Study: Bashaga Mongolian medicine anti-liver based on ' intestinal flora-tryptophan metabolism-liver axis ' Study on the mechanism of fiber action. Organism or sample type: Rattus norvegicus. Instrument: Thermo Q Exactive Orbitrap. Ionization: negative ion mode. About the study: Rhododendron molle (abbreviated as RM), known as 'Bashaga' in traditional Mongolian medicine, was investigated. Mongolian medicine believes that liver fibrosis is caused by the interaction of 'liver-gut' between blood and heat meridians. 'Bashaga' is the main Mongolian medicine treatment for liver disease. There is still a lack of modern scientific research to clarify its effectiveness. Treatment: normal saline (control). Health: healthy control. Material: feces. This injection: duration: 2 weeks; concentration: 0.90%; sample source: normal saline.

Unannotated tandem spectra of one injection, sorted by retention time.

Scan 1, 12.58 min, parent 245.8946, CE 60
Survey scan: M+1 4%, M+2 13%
61.9870  999; 91.9197  33

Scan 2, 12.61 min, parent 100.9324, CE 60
99.9244  999; 100.9323  89; 100.9596  89; 100.9246  83

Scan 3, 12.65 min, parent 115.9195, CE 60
99.9244  999; 115.9194  124; 100.9246  83

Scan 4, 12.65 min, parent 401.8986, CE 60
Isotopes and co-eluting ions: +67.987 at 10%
61.9870  999

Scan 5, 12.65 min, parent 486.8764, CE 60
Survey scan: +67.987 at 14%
347.5684  999; 360.9789  907; 158.6687  833; 232.6317  831; 79.2962  822; 284.9982  788; 71.2527  762

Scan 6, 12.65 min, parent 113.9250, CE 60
97.9300  999; 113.9249  249

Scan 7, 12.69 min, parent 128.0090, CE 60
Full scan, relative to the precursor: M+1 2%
99.9244  999; 92.3423  239; 103.1443  212; 108.7637  211; 82.8778  194; 79.6806  188; 85.1309  182; 91.4439  171; 50.1671  168

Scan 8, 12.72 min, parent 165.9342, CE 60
66.0083  999; 101.0869  89; 92.3425  84; 57.3523  83; 111.6425  80; 67.1820  69; 50.7096  65; 64.6976  64; 76.0245  62; 59.5710  60; 60.3451  59

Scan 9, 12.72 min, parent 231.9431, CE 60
61.9869  999; 116.9199  23

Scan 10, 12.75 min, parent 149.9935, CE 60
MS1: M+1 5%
67.1442  999; 117.0376  990; 64.8459  954; 102.1681  898; 82.1875  896; 92.3445  881; 50.4156  849; 54.6381  804; 57.5223  784; 52.7715  735; 53.2970  691

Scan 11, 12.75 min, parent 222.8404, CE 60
99.9245  999; 61.9868  44; 93.0336  35; 100.9247  32; 133.0629  26

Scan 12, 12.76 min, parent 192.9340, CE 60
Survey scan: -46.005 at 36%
99.9244  999; 65.9969  712; 109.9325  226; 117.8575  178; 123.8773  165; 93.0238  160; 68.9046  142
